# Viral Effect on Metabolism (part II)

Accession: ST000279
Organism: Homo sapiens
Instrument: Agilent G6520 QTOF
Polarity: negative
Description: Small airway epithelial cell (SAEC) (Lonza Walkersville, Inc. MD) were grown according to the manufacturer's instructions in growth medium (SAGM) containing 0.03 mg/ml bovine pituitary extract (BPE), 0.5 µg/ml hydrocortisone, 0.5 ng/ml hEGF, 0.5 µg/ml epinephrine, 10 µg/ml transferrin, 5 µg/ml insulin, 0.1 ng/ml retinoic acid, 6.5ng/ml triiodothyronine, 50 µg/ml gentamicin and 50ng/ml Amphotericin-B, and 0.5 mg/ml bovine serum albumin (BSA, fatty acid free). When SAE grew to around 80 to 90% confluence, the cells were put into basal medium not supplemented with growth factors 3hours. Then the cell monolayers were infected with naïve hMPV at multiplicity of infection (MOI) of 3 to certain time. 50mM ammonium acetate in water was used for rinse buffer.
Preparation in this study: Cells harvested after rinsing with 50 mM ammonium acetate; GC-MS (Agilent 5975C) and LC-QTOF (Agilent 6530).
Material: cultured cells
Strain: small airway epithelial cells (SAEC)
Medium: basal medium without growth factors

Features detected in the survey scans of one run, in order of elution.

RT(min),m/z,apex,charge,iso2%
26.86,651.394,1.3e3,-,-
26.86,458.289,1.3e3,-,-
26.86,244.990,1.2e3,-,-
26.86,494.288,1.2e3,-,-
26.86,352.097,1.2e3,-,-
26.86,641.359,1.1e3,-,-
26.86,521.304,1.1e3,-,-
26.87,584.336,2.3e3,-,-
26.87,457.291,2.1e3,-,-
26.87,757.433,2.1e3,1,-
26.87,564.346,2.1e3,-,-
26.87,637.355,2.0e3,-,-
26.87,503.301,1.9e3,-,-
26.87,389.268,1.9e3,-,-
26.87,255.022,1.8e3,-,-
26.87,663.355,1.8e3,1,74
26.87,430.248,1.4e3,-,-
26.87,567.303,1.3e3,-,-
26.87,556.327,1.3e3,-,-
26.87,507.305,1.3e3,-,-
26.87,157.035,1.3e3,-,-
26.87,467.306,1.2e3,-,-
26.87,472.269,1.2e3,-,-
26.87,739.419,1.2e3,-,-
26.89,221.032,2.3e3,-,-
26.89,566.317,2.2e3,-,-
26.89,474.284,2.1e3,-,-
26.89,775.438,2.0e3,1,-
26.89,650.419,2.0e3,-,-
26.89,236.180,2.0e3,-,-
26.89,499.284,1.9e3,-,-
26.89,441.280,1.6e3,-,-
26.89,623.363,1.4e3,-,-
26.89,516.304,1.4e3,-,-
26.89,539.320,1.3e3,-,-
26.89,470.257,1.3e3,-,-
26.89,634.381,1.3e3,-,-
26.89,157.088,1.1e3,-,-
26.91,404.234,2.5e3,-,-
26.91,478.319,2.1e3,-,-
26.91,497.288,2.0e3,-,-
26.91,515.286,2.0e3,-,-
26.91,491.300,1.8e3,-,-
26.91,517.289,1.8e3,-,-
26.91,303.221,1.7e3,-,-
26.91,375.186,1.4e3,-,-
26.91,178.047,1.2e3,-,-
26.91,549.294,1.2e3,-,-
26.91,493.307,1.2e3,-,-
26.92,773.469,2.4e3,-,-
26.92,538.329,2.1e3,-,-
26.92,513.290,1.8e3,-,-
26.92,603.345,1.6e3,-,-
26.92,523.280,1.4e3,-,-
26.92,359.202,1.3e3,-,-
26.92,711.433,1.2e3,-,-
26.92,486.278,1.1e3,-,-
26.92,440.268,1.1e3,-,-
26.92,518.312,1.1e3,-,-
26.94,420.265,2.4e3,-,-
26.94,571.246,1.9e3,-,-
26.94,495.292,1.9e3,-,-
26.94,263.043,1.6e3,-,-
26.94,465.284,1.4e3,-,-
26.94,507.312,1.4e3,-,-
26.94,337.231,1.2e3,-,-
26.94,506.308,1.1e3,-,-
26.94,273.028,1.1e3,-,-
26.94,588.337,1.1e3,-,-
26.94,305.268,1.1e3,-,-
26.96,601.348,2.1e3,-,-
26.96,499.292,1.9e3,-,-
26.96,611.344,1.6e3,-,-
26.96,548.296,1.6e3,-,-
26.96,652.389,1.4e3,-,-
26.96,479.303,1.4e3,-,-
26.96,481.305,1.4e3,-,-
26.96,488.966,1.4e3,-,-
26.96,486.263,1.3e3,-,-
26.96,799.485,1.2e3,-,-
26.96,639.348,1.2e3,-,-
26.96,606.359,1.1e3,-,-
26.97,429.266,1.8e3,-,-
26.97,589.364,1.4e3,-,-
26.97,642.404,1.4e3,-,-
26.97,774.470,1.3e3,-,-
26.97,349.196,1.3e3,-,-
26.97,306.157,1.2e3,-,-
26.97,571.371,1.2e3,-,-
26.97,727.461,1.1e3,-,-
26.99,415.279,2.5e3,-,-
26.99,492.326,2.2e3,-,-
26.99,235.047,2.2e3,-,-
26.99,279.234,1.9e3,-,-
26.99,618.330,1.6e3,-,-
26.99,259.228,1.2e3,-,-
26.99,576.290,1.2e3,-,-
27.01,335.189,1.9e3,-,-
27.01,235.112,1.9e3,-,-
27.01,569.219,1.7e3,-,-
27.01,574.311,1.6e3,-,-
27.01,717.448,1.6e3,-,-
27.01,307.165,1.6e3,-,-
27.01,619.341,1.5e3,-,-
27.01,732.426,1.4e3,-,-
27.01,546.243,1.3e3,-,-
27.01,602.347,1.2e3,-,-
27.01,538.959,1.2e3,-,-
27.01,759.423,1.2e3,-,-
27.01,730.429,1.1e3,-,-
27.01,622.348,1.1e3,-,-
27.02,644.960,2.5e3,-,-
27.02,451.311,1.9e3,-,-
27.02,271.228,1.9e3,-,-
27.02,555.314,1.3e3,-,-
27.02,636.366,1.3e3,-,-
27.02,257.230,1.3e3,-,-
27.02,479.287,1.2e3,-,-
27.02,530.314,1.2e3,-,-
27.02,651.407,1.2e3,-,-
27.02,287.102,1.1e3,-,-
27.04,490.310,2.4e3,-,-
27.04,480.972,2.1e3,-,-
27.04,273.242,1.5e3,-,-
27.04,443.280,1.4e3,-,-
27.04,442.276,1.3e3,-,-
27.04,350.115,1.3e3,-,-
27.06,392.244,2.3e3,-,-
27.06,530.970,1.9e3,-,-
27.06,601.356,1.5e3,-,-
27.06,517.294,1.4e3,-,-
27.06,497.281,1.4e3,-,-
27.06,405.232,1.3e3,-,-
27.06,597.249,1.2e3,-,-
27.06,585.320,1.1e3,-,-
27.07,363.218,2.2e3,-,-
27.07,621.357,2.0e3,-,-
27.07,583.232,1.8e3,-,-
27.07,377.196,1.8e3,-,-
27.07,337.222,1.4e3,-,-
27.07,437.272,1.3e3,-,-
27.07,539.318,1.3e3,-,-
27.07,646.341,1.2e3,-,-
27.07,351.221,1.2e3,-,-
27.07,228.207,1.1e3,-,-
27.07,255.380,1.1e3,-,-
27.09,467.145,2.1e3,-,-
27.09,465.291,1.5e3,-,-
27.09,783.444,1.3e3,-,-
27.09,467.305,1.3e3,-,-
27.09,647.358,1.2e3,-,-
27.09,493.318,1.2e3,-,-
27.11,563.356,2.2e3,-,-
27.11,297.154,2.2e3,-,-
27.11,303.228,1.5e3,-,-
27.11,661.369,1.2e3,-,-
27.11,516.297,1.1e3,-,-
27.12,637.357,1.8e3,-,-
27.12,538.324,1.7e3,-,-
27.12,699.426,1.5e3,-,-
27.12,428.271,1.4e3,-,-
27.14,462.288,2.2e3,-,-
27.14,269.249,2.2e3,-,-
27.14,429.266,1.6e3,-,-
27.14,479.305,1.2e3,-,-
27.16,339.201,2.5e3,-,-
27.16,635.365,2.0e3,-,-
27.16,194.983,1.4e3,-,-
27.16,373.230,1.3e3,-,-
27.16,548.293,1.2e3,-,-
27.16,630.961,1.2e3,-,-
27.16,481.301,1.1e3,-,-
27.17,145.034,2.0e3,-,-
27.17,263.109,1.9e3,-,-
27.17,389.277,1.3e3,-,-
27.17,366.109,1.3e3,-,-
27.17,313.989,1.2e3,-,-
27.17,539.313,1.2e3,-,-
27.17,540.305,1.2e3,-,-
27.17,556.327,1.1e3,-,-
27.19,514.299,2.0e3,-,-
27.19,446.277,2.0e3,-,-
27.19,430.254,1.6e3,-,-
27.19,775.439,1.4e3,-,-
27.19,470.254,1.4e3,-,-
27.19,580.964,1.4e3,-,-
27.21,361.192,2.4e3,-,-
27.21,225.078,2.3e3,-,-
27.21,409.280,2.3e3,-,-
27.21,471.276,1.3e3,-,-
27.21,611.348,1.1e3,-,-
27.21,306.158,1.1e3,-,-
27.22,538.329,1.8e3,-,-
27.22,488.287,1.7e3,-,-
27.22,236.176,1.3e3,-,-
27.24,517.285,1.5e3,-,-
27.24,277.060,1.3e3,-,-
27.24,405.233,1.2e3,-,-
27.26,515.291,1.7e3,-,-
27.26,306.154,1.5e3,-,-
27.26,299.221,1.4e3,-,-
27.26,537.331,1.4e3,-,-
27.26,309.082,1.3e3,-,-
27.26,502.254,1.3e3,-,-
27.26,444.251,1.2e3,-,-
27.26,507.312,1.1e3,-,-
27.27,503.290,1.5e3,-,-
27.27,513.284,1.4e3,-,-
27.27,341.030,1.4e3,-,-
27.27,529.282,1.2e3,-,-
27.27,481.306,1.1e3,-,-
27.29,255.023,1.8e3,-,-
27.29,511.292,1.4e3,-,-
27.29,350.111,1.4e3,-,-
27.31,297.209,1.2e3,-,-
27.32,446.281,1.8e3,-,-
27.32,423.275,1.8e3,-,-
27.32,478.302,1.2e3,-,-
27.32,423.324,1.2e3,-,-
27.34,178.986,2.1e3,-,-
27.34,470.256,1.7e3,-,-
27.34,428.265,1.4e3,-,-
27.34,513.289,1.3e3,-,-
27.36,490.304,2.3e3,-,-
27.36,195.038,1.9e3,-,-
27.36,397.141,1.6e3,-,-
27.36,443.094,1.2e3,-,-
27.36,471.271,1.2e3,-,-
27.37,419.259,2.0e3,-,-
27.37,311.169,1.6e3,-,-
27.37,637.364,1.4e3,-,-
27.37,289.120,1.4e3,-,-
27.37,497.276,1.3e3,-,-
27.39,472.267,1.3e3,-,-
27.39,405.228,1.2e3,-,-
27.39,352.857,1.1e3,-,-
27.39,548.291,1.1e3,-,-
27.41,420.261,1.8e3,-,-
27.41,277.061,1.5e3,-,-
27.41,388.136,1.5e3,-,-
27.41,278.154,1.3e3,-,-
27.41,441.107,1.1e3,-,-
27.42,446.273,2.1e3,-,-
27.44,287.047,1.8e3,-,-
27.44,563.353,1.5e3,-,-
27.44,287.103,1.3e3,-,-
27.44,533.260,1.1e3,-,-
27.46,225.077,2.4e3,-,-
27.46,477.317,1.8e3,-,-
27.46,327.016,1.8e3,-,-
27.47,450.307,2.2e3,-,-
27.47,436.280,1.4e3,-,-
27.47,194.983,1.3e3,-,-
27.47,409.276,1.3e3,-,-
27.47,311.174,1.2e3,-,-
27.49,474.278,1.5e3,-,-
27.51,539.322,1.2e3,-,-
27.52,415.268,1.4e3,-,-
27.52,331.993,1.2e3,-,-
27.54,171.104,2.3e3,-,-
27.54,157.087,1.2e3,-,-
27.54,295.071,1.2e3,-,-
27.56,210.917,1.7e3,-,-
27.57,430.251,1.4e3,-,-
27.57,537.339,1.1e3,-,-
27.59,341.031,1.6e3,-,-
27.61,256.963,1.2e3,-,-
27.61,301.237,1.1e3,-,-
27.62,625.390,1.4e3,-,-
27.62,444.255,1.2e3,-,-
27.64,650.410,1.2e3,-,-
27.64,517.287,1.2e3,-,-
27.64,356.996,1.1e3,-,-
27.66,420.250,1.5e3,-,-
27.66,513.282,1.2e3,-,-
27.67,287.099,1.5e3,-,-
27.67,289.117,1.4e3,-,-
27.67,428.266,1.3e3,-,-
27.69,178.047,1.5e3,-,-
27.69,444.259,1.5e3,-,-
27.69,311.171,1.2e3,-,-
27.69,623.365,1.1e3,-,-
27.71,191.022,2.5e3,-,-
27.71,117.002,1.9e3,-,-
27.71,233.926,1.5e3,-,-
27.71,663.356,1.2e3,-,-
27.71,210.974,1.1e3,-,-
27.72,513.288,1.2e3,-,-
27.74,138.940,1.3e3,-,-
27.74,471.270,1.1e3,-,-
27.76,195.039,2.1e3,-,-
27.76,470.257,1.3e3,-,-
27.76,194.984,1.2e3,-,-
27.77,255.022,1.8e3,-,-
27.77,420.256,1.7e3,-,-
27.77,221.032,1.7e3,-,-
27.77,388.137,1.5e3,-,-
27.77,444.253,1.2e3,-,-
27.77,236.175,1.1e3,-,-
27.77,589.360,1.1e3,-,-
27.79,415.265,1.3e3,-,-
27.81,445.278,1.5e3,-,-
27.84,337.234,1.6e3,-,-
27.84,419.255,1.6e3,-,-
27.84,756.459,1.3e3,-,-
27.84,464.289,1.2e3,-,-
27.86,366.054,1.2e3,-,-
27.87,254.074,1.5e3,-,-
27.89,267.150,1.2e3,-,-
27.89,372.115,1.1e3,-,-
27.92,423.095,1.5e3,-,-
27.92,477.306,1.4e3,-,-
27.94,235.046,1.4e3,-,-
27.94,566.316,1.2e3,-,-
27.94,637.360,1.1e3,-,-
27.96,272.034,1.1e3,-,-
27.97,352.092,1.7e3,-,-
27.97,297.153,1.2e3,-,-
27.97,775.436,1.1e3,-,-
27.97,605.998,1.1e3,-,-
27.99,221.029,1.9e3,-,-
27.99,441.108,1.1e3,-,-
28.01,277.060,1.6e3,-,-
28.01,289.123,1.5e3,-,-
28.02,173.078,1.4e3,-,-
28.02,436.278,1.3e3,-,-
28.02,491.289,1.2e3,-,-
28.04,248.052,1.4e3,-,-
28.04,488.289,1.2e3,-,-
28.06,610.355,1.2e3,-,-
28.07,419.259,1.6e3,-,-
28.07,309.082,1.3e3,-,-
28.09,195.036,1.9e3,-,-
28.09,415.267,1.2e3,-,-
28.14,210.974,1.1e3,-,-
28.17,365.223,2.0e3,-,-
28.17,365.264,1.5e3,-,-
28.17,366.106,1.1e3,-,-
28.17,436.271,1.1e3,-,-
28.19,345.005,2.5e3,-,-
28.19,372.113,1.6e3,-,-
28.19,474.283,1.5e3,-,-
28.21,341.031,1.7e3,-,-
28.21,565.328,1.4e3,-,-
28.22,409.202,1.2e3,-,-
28.22,590.342,1.2e3,-,-
28.24,446.275,1.8e3,-,-
28.26,383.122,2.3e3,-,-
28.26,221.031,1.8e3,-,-
28.26,287.101,1.4e3,-,-
28.26,194.985,1.3e3,-,-
28.26,590.349,1.2e3,-,-
28.26,289.115,1.1e3,-,-
28.29,419.259,1.4e3,-,-
28.29,235.042,1.3e3,-,-
28.29,477.309,1.2e3,-,-
28.31,255.025,1.9e3,-,-
28.31,423.095,1.4e3,-,-
28.31,617.358,1.1e3,-,-
28.32,289.121,1.5e3,-,-
28.32,350.112,1.2e3,-,-
28.34,194.938,1.7e3,-,-
28.34,352.858,1.2e3,-,-
28.34,217.102,1.1e3,-,-
28.36,462.287,1.5e3,-,-
28.36,388.133,1.5e3,-,-
28.37,624.400,1.2e3,-,-
28.39,501.266,1.3e3,-,-
28.39,173.079,1.1e3,-,-
28.44,191.022,2.2e3,-,-
28.44,460.299,1.5e3,-,-
28.44,480.971,1.2e3,-,-
28.44,235.113,1.1e3,-,-
28.46,255.022,1.5e3,-,-
28.46,248.051,1.3e3,-,-
28.46,457.290,1.2e3,-,-
28.47,194.939,1.9e3,-,-
28.49,463.291,2.3e3,-,-
28.49,286.912,1.4e3,-,-
28.49,564.338,1.2e3,-,-
28.49,194.984,1.1e3,-,-
28.51,445.278,1.3e3,-,-
28.51,326.023,1.3e3,-,-
28.52,590.356,1.1e3,-,-
28.54,538.326,1.3e3,-,-
28.54,429.264,1.3e3,-,-
28.54,235.109,1.2e3,-,-
28.56,263.104,2.0e3,-,-
28.56,352.093,1.8e3,-,-
28.56,267.145,1.4e3,-,-
28.56,129.093,1.2e3,-,-
28.56,244.986,1.1e3,-,-
28.57,365.237,1.8e3,-,-
28.59,564.342,1.4e3,-,-
28.59,217.101,1.2e3,-,-
28.61,477.307,1.1e3,-,-
28.64,405.223,1.1e3,-,-
28.66,345.000,2.3e3,-,-
28.66,183.007,1.2e3,-,-
28.66,594.962,1.2e3,-,-
